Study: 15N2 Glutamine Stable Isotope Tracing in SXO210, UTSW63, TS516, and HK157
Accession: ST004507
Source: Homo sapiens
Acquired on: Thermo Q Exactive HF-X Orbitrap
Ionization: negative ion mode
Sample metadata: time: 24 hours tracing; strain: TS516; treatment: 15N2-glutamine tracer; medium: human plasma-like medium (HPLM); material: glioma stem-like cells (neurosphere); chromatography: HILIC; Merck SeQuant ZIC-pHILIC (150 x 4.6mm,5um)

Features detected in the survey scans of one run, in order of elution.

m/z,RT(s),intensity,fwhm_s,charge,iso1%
100.985,610,1.3e5,344,-,-
220.887,610,1.0e5,55,-,-
588.075,610,9.2e4,12,-,-
328.984,610,5.3e4,45,-,-
172.953,610,4.1e4,36,-,-
154.947,612,6.1e5,46,-,-
99.006,612,4.6e5,47,-,-
232.924,612,4.0e5,45,-,-
116.928,612,3.3e5,29,-,-
166.054,612,2.7e5,229,-,-
173.957,612,2.4e5,47,-,-
156.991,613,7.7e5,5,-,-
220.944,613,2.2e5,61,-,-
181.000,613,2.0e5,23,-,-
246.981,613,1.6e5,52,-,-
402.011,613,1.5e5,11,-,-
204.970,613,1.3e5,52,-,-
302.890,613,6.1e4,45,-,-
286.973,613,5.7e4,47,-,-
310.902,613,4.6e4,39,-,-
302.947,615,8.8e4,48,-,-
292.891,615,7.9e4,45,-,-
286.916,615,7.0e4,47,-,-
318.921,615,6.8e4,43,-,-
233.924,615,6.2e4,42,-,-
313.931,615,5.4e4,40,-,-
440.883,615,4.7e4,15,-,-
234.921,615,4.5e4,18,-,-
384.893,615,4.3e4,43,-,-
232.979,616,2.2e5,48,-,-
128.010,616,1.7e5,92,-,-
362.906,616,5.3e4,65,-,-
292.946,616,4.8e4,39,-,-
368.919,616,4.7e4,41,-,-
143.991,616,4.0e4,19,-,-
262.955,617,1.8e5,63,-,-
344.958,617,7.9e4,21,-,-
265.048,617,5.1e4,8,-,-
242.051,617,4.4e4,45,-,-
156.944,617,4.1e4,41,-,-
225.005,618,1.3e5,108,-,-
236.918,618,9.3e4,49,-,-
155.947,618,5.4e4,46,-,-
176.994,619,6.1e4,16,-,-
259.920,619,5.2e4,41,-,-
194.906,621,7.6e5,46,-,-
429.050,621,4.9e4,6,-,-
341.039,622,2.7e5,8,-,-
363.021,622,1.8e5,8,-,-
204.989,622,1.1e5,18,-,-
149.009,622,9.9e4,42,-,-
445.024,622,7.9e4,7,-,-
158.009,622,6.1e4,15,-,-
378.995,622,5.0e4,7,-,-
102.056,622,4.0e4,29,-,-
325.065,623,6.0e5,8,1,13
261.072,623,5.9e5,7,1,9
347.047,623,2.0e5,7,-,-
168.994,623,4.6e4,11,-,-
288.949,624,8.0e5,7,-,-
247.057,624,3.9e5,6,-,-
96.009,624,3.1e5,6,-,-
210.972,624,2.3e5,7,-,-
287.953,624,2.2e5,7,-,-
146.046,624,2.0e5,6,-,-
366.927,624,1.5e5,7,-,-
226.035,624,1.0e5,3,-,-
403.008,624,1.0e5,6,-,-
198.954,624,9.4e4,76,-,-
289.949,624,8.4e4,6,-,-
482.970,624,8.0e4,7,-,-
304.081,624,6.7e4,6,-,-
384.959,624,6.6e4,13,-,-
290.946,624,6.5e4,6,-,-
113.035,624,6.4e4,15,-,-
155.046,624,6.1e4,3,-,-
241.083,624,5.8e4,6,-,-
119.059,624,5.1e4,41,-,-
466.996,624,4.2e4,5,-,-
270.939,625,1.3e5,8,-,-
445.014,625,1.2e5,6,-,-
460.988,625,9.5e4,6,-,-
439.006,625,6.2e4,7,-,-
132.995,625,5.9e4,12,-,-
209.976,625,5.6e4,10,-,-
208.937,625,5.3e4,8,-,-
154.918,625,5.0e4,9,-,-
239.059,625,4.1e4,21,-,-
87.045,626,5.7e5,7,-,-
423.032,626,2.2e5,8,-,-
296.921,626,6.7e4,7,-,-
278.911,626,6.2e4,6,-,-
198.991,626,5.9e4,9,-,-
426.997,626,5.0e4,9,-,-
542.982,626,4.6e4,6,-,-
101.042,626,4.1e4,107,-,-
336.859,628,3.6e5,6,-,-
97.959,628,3.6e5,6,-,-
254.865,628,3.0e5,8,-,-
218.905,628,2.7e5,6,-,-
